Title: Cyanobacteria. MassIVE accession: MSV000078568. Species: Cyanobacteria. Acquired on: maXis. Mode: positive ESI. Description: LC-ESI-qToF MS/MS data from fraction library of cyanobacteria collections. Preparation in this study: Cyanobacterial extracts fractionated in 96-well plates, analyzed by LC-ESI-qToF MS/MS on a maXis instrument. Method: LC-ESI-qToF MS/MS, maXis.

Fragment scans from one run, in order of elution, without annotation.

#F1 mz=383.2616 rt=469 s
abundant (20-100%) | 100.079, 133.106, 180.083, 193.195, 217.117, 220.098, 233.224, 263.194, 342.235, 356.706, 365.309, 368.225, 368.309, 381.238

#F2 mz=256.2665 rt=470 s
low abundance (0-5%) | 153.123, 186.996, 209.208, 213.923, 250.937
less abundant (5-20%) | 116.111, 127.079, 128.060, 178.991, 212.120, 248.136
abundant (20-100%) | 256.264

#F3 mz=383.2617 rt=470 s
abundant (20-100%) | 142.056, 147.113, 165.027, 169.102, 178.096, 219.097, 248.127, 253.156, 295.193, 298.203, 301.228, 308.107, 311.175, 381.238

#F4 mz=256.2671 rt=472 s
low abundance (0-5%) | 91.059, 102.100, 117.070, 159.147, 168.061, 175.110, 179.963, 185.107, 203.133, 223.136, 231.050, 238.949, 254.253
abundant (20-100%) | 256.264

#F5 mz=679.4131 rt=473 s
less abundant (5-20%) | 195.081, 305.174, 313.272, 353.266, 417.102, 424.172, 601.300
abundant (20-100%) | 165.093, 205.082, 423.166, 497.306, 498.313, 677.442, 677.499

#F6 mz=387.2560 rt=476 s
less abundant (5-20%) | 202.099, 221.112, 247.131, 259.163, 275.159, 300.163, 369.240, 384.257, 384.315, 385.183, 385.299
abundant (20-100%) | 217.120, 258.160, 299.161

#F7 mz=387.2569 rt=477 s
less abundant (5-20%) | 217.119, 218.121, 224.103, 256.145, 287.161, 289.182, 384.280
abundant (20-100%) | 258.158, 259.159, 275.160, 299.163, 300.162, 369.241, 387.251

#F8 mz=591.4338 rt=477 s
less abundant (5-20%) | 154.066, 161.096, 217.191, 234.235, 235.241, 369.307, 381.244, 387.256, 403.733, 413.358, 589.441, 591.429
abundant (20-100%) | 411.360, 412.368

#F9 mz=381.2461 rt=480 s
less abundant (5-20%) | 168.094, 201.134, 234.231, 294.182, 297.179, 352.217, 378.344
abundant (20-100%) | 178.085, 293.178, 311.188, 312.194, 329.200, 334.203, 339.191

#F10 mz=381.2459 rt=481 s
abundant (20-100%) | 117.065, 163.120, 233.078, 277.174, 293.177, 294.177, 301.222, 311.189, 329.195, 339.194, 347.738, 354.166, 379.152, 379.228

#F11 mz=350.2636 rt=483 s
abundant (20-100%) | 131.007, 133.104, 157.124, 171.122, 173.127, 188.111, 199.015, 201.165, 242.209, 249.146, 274.148, 333.286, 348.256, 350.262

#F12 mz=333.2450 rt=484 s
less abundant (5-20%) | 146.054, 331.214
abundant (20-100%) | 111.117, 131.088, 137.133, 201.133, 239.236, 240.240, 268.215, 274.873, 291.193, 313.271, 314.275, 331.260

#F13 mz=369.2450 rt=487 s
abundant (20-100%) | 108.071, 153.057, 167.085, 173.062, 214.011, 238.086, 241.099, 282.285, 291.196, 306.112, 312.725, 339.237, 366.254, 367.230

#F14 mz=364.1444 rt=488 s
less abundant (5-20%) | 223.055, 226.953, 229.076, 235.898, 243.077, 251.122, 255.088, 281.099, 283.115, 298.112, 305.239, 326.131, 335.030
abundant (20-100%) | 364.140

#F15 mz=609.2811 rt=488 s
abundant (20-100%) | 313.269, 476.219, 476.259, 477.228, 485.238, 504.248, 521.220, 531.240, 549.250, 550.260, 551.259, 559.234, 560.234, 591.261

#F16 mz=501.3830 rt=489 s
abundant (20-100%) | 135.005, 136.950, 226.953, 227.245, 237.125, 313.281, 341.203, 350.900, 384.129, 395.235, 410.213, 417.838, 455.328, 458.167

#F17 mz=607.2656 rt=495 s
abundant (20-100%) | 121.061, 175.147, 204.146, 217.082, 226.958, 434.751, 475.211, 502.233, 531.230, 547.232, 548.236, 549.885, 550.275, 580.247

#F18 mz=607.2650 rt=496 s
less abundant (5-20%) | 478.239, 534.218, 551.255
abundant (20-100%) | 447.248, 459.244, 475.213, 476.214, 487.208, 502.234, 506.239, 524.235, 547.230, 548.237, 549.240

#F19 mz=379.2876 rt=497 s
abundant (20-100%) | 147.937, 163.111, 229.076, 239.177, 285.097, 299.193, 302.151, 304.265, 318.687, 334.210, 338.382, 376.319, 377.284, 377.318

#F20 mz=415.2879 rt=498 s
less abundant (5-20%) | 158.119, 179.144, 220.955, 300.917, 353.387, 371.260, 376.768, 379.291, 381.309, 405.730
abundant (20-100%) | 399.318, 413.205, 413.264, 413.322

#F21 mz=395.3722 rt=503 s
less abundant (5-20%) | 95.087, 131.089, 133.099, 144.091, 145.101, 147.117, 187.144, 190.172, 227.176, 259.244, 275.276, 351.230, 393.284
abundant (20-100%) | 395.367

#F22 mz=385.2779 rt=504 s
abundant (20-100%) | 100.077, 133.090, 154.055, 159.111, 182.111, 259.128, 291.087, 324.193, 341.902, 364.131, 374.739, 383.122, 383.243, 383.308

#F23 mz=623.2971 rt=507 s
abundant (20-100%) | 475.210, 476.220, 505.264, 531.238, 532.245, 533.257, 550.247, 551.268, 552.256, 559.226, 560.234, 577.255, 605.277, 606.280

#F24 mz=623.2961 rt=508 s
abundant (20-100%) | 485.232, 503.239, 505.246, 515.250, 516.235, 521.245, 549.260, 550.256, 551.258, 552.275, 559.231, 577.235, 605.279, 606.273

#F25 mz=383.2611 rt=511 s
less abundant (5-20%) | 126.094, 147.937, 151.108, 180.075, 182.036, 239.091, 286.302, 309.208, 323.219, 341.210, 342.193, 373.161, 381.241
abundant (20-100%) | 383.257

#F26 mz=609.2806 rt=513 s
abundant (20-100%) | 477.223, 477.251, 478.271, 515.234, 521.259, 531.238, 547.234, 548.239, 550.251, 551.263, 559.225, 577.247, 606.397, 607.252

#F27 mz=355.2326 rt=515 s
less abundant (5-20%) | 98.977, 179.176, 207.203, 273.249, 276.033, 284.204, 288.918, 295.196, 307.199, 308.030, 313.299, 331.301, 353.260
abundant (20-100%) | 355.229

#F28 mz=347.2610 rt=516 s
abundant (20-100%) | 133.097, 149.113, 188.997, 217.898, 257.181, 265.858, 273.180, 278.884, 285.218, 288.244, 327.296, 345.133, 345.239, 345.275

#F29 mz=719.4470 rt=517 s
abundant (20-100%) | 109.069, 275.266, 313.279, 333.123, 385.239, 386.243, 401.265, 410.176, 464.204, 487.368, 497.314, 617.414, 676.321, 717.195

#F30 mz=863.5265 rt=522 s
abundant (20-100%) | 184.069, 226.952, 315.102, 497.306, 569.331, 570.331, 623.378, 624.845, 665.388, 681.369, 705.420, 759.468, 861.469, 861.506

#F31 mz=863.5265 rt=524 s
abundant (20-100%) | 185.042, 313.270, 315.107, 369.153, 497.309, 498.318, 569.326, 623.371, 624.381, 656.376, 665.385, 666.395, 705.416, 759.466

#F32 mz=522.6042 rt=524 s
abundant (20-100%) | 151.074, 208.199, 271.134, 277.258, 278.180, 317.119, 353.140, 396.661, 407.151, 442.220, 475.330, 519.351, 519.853, 520.592

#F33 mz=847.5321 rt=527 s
abundant (20-100%) | 201.035, 226.952, 301.089, 315.104, 497.304, 583.341, 650.407, 666.395, 705.410, 706.417, 801.479, 802.473, 836.472, 845.498

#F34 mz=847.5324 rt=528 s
abundant (20-100%) | 213.121, 239.237, 301.088, 315.102, 374.211, 497.304, 498.303, 569.335, 625.357, 626.350, 705.414, 801.471, 802.480, 829.508

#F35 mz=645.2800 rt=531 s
abundant (20-100%) | 112.967, 164.085, 184.893, 289.086, 291.195, 294.947, 410.781, 511.255, 537.228, 557.269, 581.225, 603.287, 607.410, 627.253

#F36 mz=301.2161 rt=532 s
abundant (20-100%) | 123.111, 142.170, 211.124, 221.236, 222.223, 238.227, 240.238, 256.804, 257.245, 258.251, 259.176, 259.247, 276.262, 297.142

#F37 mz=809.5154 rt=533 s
abundant (20-100%) | 184.069, 295.192, 313.207, 313.273, 314.277, 335.183, 497.311, 498.313, 553.259, 554.263, 570.441, 647.453, 794.537, 807.484

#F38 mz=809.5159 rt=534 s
abundant (20-100%) | 184.074, 220.137, 313.269, 314.281, 335.179, 336.181, 497.306, 547.400, 553.259, 554.264, 627.454, 647.448, 806.456, 806.540

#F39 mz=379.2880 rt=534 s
less abundant (5-20%) | 149.091, 236.172, 238.183, 249.140, 251.166, 265.179, 268.098, 278.188, 333.236, 361.268
abundant (20-100%) | 277.177, 295.191, 313.202, 331.211

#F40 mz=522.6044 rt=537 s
less abundant (5-20%) | 166.049, 202.903, 241.120, 270.309, 318.304, 335.113, 355.132, 357.368, 411.274, 482.333, 489.295, 502.306, 519.327
abundant (20-100%) | 522.598

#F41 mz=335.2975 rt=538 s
abundant (20-100%) | 143.087, 177.123, 275.884, 276.708, 277.214, 279.237, 288.184, 295.190, 307.227, 325.790, 333.203, 333.242, 333.279, 333.330

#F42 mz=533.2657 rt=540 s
abundant (20-100%) | 119.092, 174.029, 425.104, 434.200, 434.236, 435.255, 447.247, 463.277, 479.244, 494.327, 507.279, 530.371, 531.384, 533.260

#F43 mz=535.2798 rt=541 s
abundant (20-100%) | 165.091, 288.931, 419.194, 435.256, 447.216, 447.250, 448.220, 478.651, 503.315, 507.276, 509.282, 531.205, 533.254, 533.425

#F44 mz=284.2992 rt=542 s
less abundant (5-20%) | 107.085, 164.146, 177.170, 178.170, 185.115, 195.167
abundant (20-100%) | 110.104, 135.132, 139.107, 153.127, 191.177, 207.217, 247.245, 282.234

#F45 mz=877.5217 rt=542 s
less abundant (5-20%) | 132.985, 709.378, 751.419, 833.472
abundant (20-100%) | 327.224, 357.203, 447.195, 543.289, 544.290, 615.319, 749.425, 831.466, 832.472, 874.437

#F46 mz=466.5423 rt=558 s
abundant (20-100%) | 169.208, 242.284, 330.954, 336.879, 338.148, 341.214, 371.851, 381.667, 399.115, 400.818, 427.166, 428.355, 445.362, 464.389

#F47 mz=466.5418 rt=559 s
abundant (20-100%) | 120.091, 143.080, 158.991, 166.016, 173.077, 223.995, 242.283, 262.916, 301.235, 329.107, 383.820, 425.344, 463.294, 464.269

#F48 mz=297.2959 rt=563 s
low abundance (0-5%) | 109.106, 141.021, 184.882, 207.131, 213.940, 215.884, 221.144, 221.189, 239.254, 295.106
less abundant (5-20%) | 126.132, 226.947, 257.264
abundant (20-100%) | 256.261

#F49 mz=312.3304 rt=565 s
low abundance (0-5%) | 150.001, 213.144
less abundant (5-20%) | 106.952, 225.131, 226.951, 256.261, 257.267, 267.896, 271.267, 272.269, 310.311
abundant (20-100%) | 312.326

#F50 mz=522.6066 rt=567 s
abundant (20-100%) | 129.062, 135.054, 163.146, 184.885, 188.106, 270.316, 353.256, 460.031, 479.269, 483.290, 489.303, 502.435, 504.512, 512.496

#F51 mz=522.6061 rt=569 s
abundant (20-100%) | 126.130, 139.075, 184.888, 238.912, 292.852, 305.906, 320.860, 351.254, 362.954, 381.282, 386.214, 391.139, 398.252, 520.587

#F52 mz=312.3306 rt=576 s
abundant (20-100%) | 122.057, 154.033, 225.158, 232.890, 243.959, 251.070, 256.262, 269.184, 269.867, 273.120, 276.128, 295.179, 310.122, 310.311

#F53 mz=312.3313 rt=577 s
abundant (20-100%) | 157.096, 199.000, 217.123, 235.129, 243.937, 251.202, 257.254, 270.273, 292.930, 310.307

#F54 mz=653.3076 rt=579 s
abundant (20-100%) | 160.104, 394.227, 421.238, 448.266, 466.232, 503.244, 521.289, 547.269, 549.286, 566.284, 567.291, 620.409, 620.903, 636.290

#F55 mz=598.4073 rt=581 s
less abundant (5-20%) | 217.085, 226.954, 247.131, 310.203, 311.181, 339.294, 371.279, 459.311, 547.805, 555.288, 595.335, 595.923
abundant (20-100%) | 596.417, 598.399

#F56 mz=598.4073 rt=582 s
abundant (20-100%) | 184.139, 226.949, 380.350, 533.686, 569.330, 578.853, 587.915, 589.364, 595.011, 595.074, 595.454, 595.652, 595.925, 596.375

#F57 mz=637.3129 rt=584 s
less abundant (5-20%) | 430.915, 473.238, 485.236, 503.247, 517.213, 532.235, 550.288, 588.264, 621.295
abundant (20-100%) | 226.950, 559.269, 560.275, 587.265, 619.292

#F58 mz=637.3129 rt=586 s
less abundant (5-20%) | 362.923, 422.245, 459.220, 473.231, 485.230, 503.242, 504.250, 561.280, 588.263
abundant (20-100%) | 559.268, 560.270, 587.262, 619.290, 620.292

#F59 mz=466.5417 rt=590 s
low abundance (0-5%) | 111.122, 135.054, 185.034, 212.825, 214.250, 243.293, 312.198, 361.209, 367.287, 387.405, 394.726, 400.835, 464.849
abundant (20-100%) | 466.535

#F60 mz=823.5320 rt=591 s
low abundance (0-5%) | 170.095, 310.105, 342.238, 363.179, 437.312, 507.741, 568.272, 754.309
less abundant (5-20%) | 184.071, 349.190, 497.303, 498.306, 567.278
abundant (20-100%) | 823.520

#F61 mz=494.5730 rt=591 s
less abundant (5-20%) | 158.019, 226.950, 239.137, 242.285, 261.260, 269.303, 271.318, 288.926, 294.938, 382.839, 411.746, 454.255, 492.550
abundant (20-100%) | 494.567

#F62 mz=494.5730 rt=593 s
less abundant (5-20%) | 242.280, 256.259, 257.261, 271.321, 288.915, 362.932, 369.743, 425.148, 429.341, 435.292, 470.189, 491.411
abundant (20-100%) | 226.946, 494.566

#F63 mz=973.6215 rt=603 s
less abundant (5-20%) | 199.057, 257.070, 347.091, 535.167, 566.884, 659.361, 660.359, 745.391, 903.499
abundant (20-100%) | 226.949, 362.928, 363.089, 731.375, 973.607

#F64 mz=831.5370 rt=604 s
less abundant (5-20%) | 498.315, 539.334, 587.489, 632.554, 663.409, 668.576
abundant (20-100%) | 497.307, 569.335, 703.440, 704.441, 744.472, 785.481, 786.481, 787.486

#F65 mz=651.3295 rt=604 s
abundant (20-100%) | 422.244, 459.215, 474.242, 503.238, 515.236, 531.238, 559.267, 560.278, 573.286, 574.285, 591.260, 633.307, 634.296, 649.452

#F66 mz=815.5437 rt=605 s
abundant (20-100%) | 149.018, 184.074, 233.048, 259.170, 314.282, 320.872, 362.931, 409.338, 413.201, 442.852, 497.302, 565.337, 609.413, 812.549

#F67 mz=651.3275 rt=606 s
less abundant (5-20%) | 488.224
abundant (20-100%) | 459.241, 473.233, 485.243, 531.240, 532.244, 541.213, 559.272, 573.288, 574.286, 591.261, 592.267, 633.306, 634.304

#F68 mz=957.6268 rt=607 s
abundant (20-100%) | 146.122, 226.959, 319.096, 413.270, 457.258, 508.283, 569.383, 595.219, 636.485, 659.363, 701.370, 756.315, 796.578, 954.665

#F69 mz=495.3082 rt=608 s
abundant (20-100%) | 158.962, 200.965, 226.951, 232.125, 242.279, 296.098, 307.139, 324.146, 359.151, 360.664, 378.725, 471.808, 487.280, 492.553

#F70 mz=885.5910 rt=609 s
low abundance (0-5%) | 226.952, 410.472, 497.306, 536.325
less abundant (5-20%) | 414.265, 494.564, 885.581
abundant (20-100%) | 413.266, 495.299, 496.304

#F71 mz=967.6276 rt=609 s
low abundance (0-5%) | 491.352, 496.195, 524.816, 699.271, 735.291
less abundant (5-20%) | 424.906, 494.561, 495.571, 497.305, 536.329, 583.261, 832.529
abundant (20-100%) | 495.298, 496.302

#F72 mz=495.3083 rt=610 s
low abundance (0-5%) | 159.969, 186.983, 220.935, 359.139, 407.256, 414.269, 430.897, 439.312, 475.378, 488.270, 492.557, 493.367
less abundant (5-20%) | 226.951
abundant (20-100%) | 495.301

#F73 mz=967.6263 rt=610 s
less abundant (5-20%) | 385.167, 388.856, 495.571, 497.304, 555.313, 745.450, 831.528, 899.457, 901.458
abundant (20-100%) | 226.955, 494.565, 495.302, 496.301, 843.474

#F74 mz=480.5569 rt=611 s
abundant (20-100%) | 137.099, 207.098, 215.148, 248.061, 249.144, 256.266, 345.119, 366.886, 379.117, 413.269, 414.268, 441.301, 477.403, 478.290

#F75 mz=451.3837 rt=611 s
less abundant (5-20%) | 188.978, 228.227, 317.903, 321.319, 338.342, 346.218, 377.155, 377.251, 449.727
abundant (20-100%) | 183.114, 250.881, 299.307, 352.696, 413.264

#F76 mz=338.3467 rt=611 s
abundant (20-100%) | 100.075, 109.101, 111.078, 128.105, 139.113, 149.135, 179.184, 181.161, 193.193, 205.195, 213.226, 303.304, 304.305, 321.317

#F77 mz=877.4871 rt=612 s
less abundant (5-20%) | 135.049, 158.958, 413.225, 452.380, 452.486, 453.383, 633.455, 635.216, 635.532, 859.468, 861.480, 862.470
abundant (20-100%) | 339.192, 451.375

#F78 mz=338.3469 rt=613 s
less abundant (5-20%) | 93.072, 109.100, 149.128, 163.161, 177.165, 239.241, 240.230, 322.321
abundant (20-100%) | 121.100, 170.158, 198.185, 226.214, 303.303, 321.313

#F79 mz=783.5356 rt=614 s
abundant (20-100%) | 151.076, 158.962, 226.946, 246.027, 301.084, 306.169, 323.101, 385.173, 457.197, 499.274, 541.290, 569.331, 670.427, 781.495

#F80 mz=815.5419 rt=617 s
less abundant (5-20%) | 171.114, 185.074, 294.930, 339.188, 341.210, 386.179, 498.306, 738.815, 765.501
abundant (20-100%) | 184.073, 226.953, 497.310, 557.269, 813.517

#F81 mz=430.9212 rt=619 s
less abundant (5-20%) | 124.928, 158.962, 163.077, 167.069, 185.001, 189.128, 219.048, 252.868, 320.862, 340.186, 351.254, 393.382, 397.351
abundant (20-100%) | 226.951

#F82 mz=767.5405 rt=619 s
abundant (20-100%) | 155.102, 158.962, 226.948, 277.175, 353.267, 362.924, 371.199, 430.909, 466.543, 497.306, 498.312, 498.895, 512.286, 566.880

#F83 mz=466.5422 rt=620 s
abundant (20-100%) | 158.970, 205.037, 219.104, 227.965, 236.880, 242.286, 253.881, 270.322, 369.264, 375.043, 415.416, 459.286, 460.391

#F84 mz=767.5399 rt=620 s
abundant (20-100%) | 147.115, 158.961, 184.071, 191.159, 226.950, 279.223, 460.801, 497.305, 498.896, 511.287, 529.293, 540.354, 723.176, 765.500

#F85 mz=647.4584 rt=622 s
abundant (20-100%) | 158.964, 226.955, 281.116, 297.245, 335.178, 391.209, 392.203, 395.168, 441.150, 444.860, 496.276, 644.444, 645.392, 645.481

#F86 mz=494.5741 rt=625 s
abundant (20-100%) | 158.969, 183.119, 200.864, 208.206, 226.951, 288.923, 300.286, 353.159, 377.901, 451.364, 457.327, 480.448, 492.386, 492.546

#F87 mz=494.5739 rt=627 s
less abundant (5-20%) | 229.073, 270.211, 288.941, 356.883, 378.849, 424.221, 430.921, 450.421
abundant (20-100%) | 158.960, 226.950, 252.093, 294.941, 362.925, 489.801

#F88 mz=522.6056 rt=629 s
abundant (20-100%) | 96.918, 142.942, 184.887, 270.318, 271.316, 317.136, 388.851, 391.315, 451.369, 486.261, 519.376, 519.851, 520.334, 520.581

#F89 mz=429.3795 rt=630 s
less abundant (5-20%) | 109.068, 123.115, 125.964, 157.098, 158.965, 173.129, 183.116, 185.136, 213.164, 214.168, 229.164, 276.277, 411.363
abundant (20-100%) | 226.951

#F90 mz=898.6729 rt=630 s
less abundant (5-20%) | 320.882, 388.856, 548.472, 584.250, 689.332, 756.532, 834.536
abundant (20-100%) | 226.947, 502.332, 503.335, 583.246, 633.453, 636.465, 861.460

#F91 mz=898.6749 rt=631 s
less abundant (5-20%) | 226.951, 331.135, 558.318, 559.328, 583.253, 612.404, 636.457, 684.470, 685.490, 796.558, 880.660, 881.641
abundant (20-100%) | 502.335, 503.336
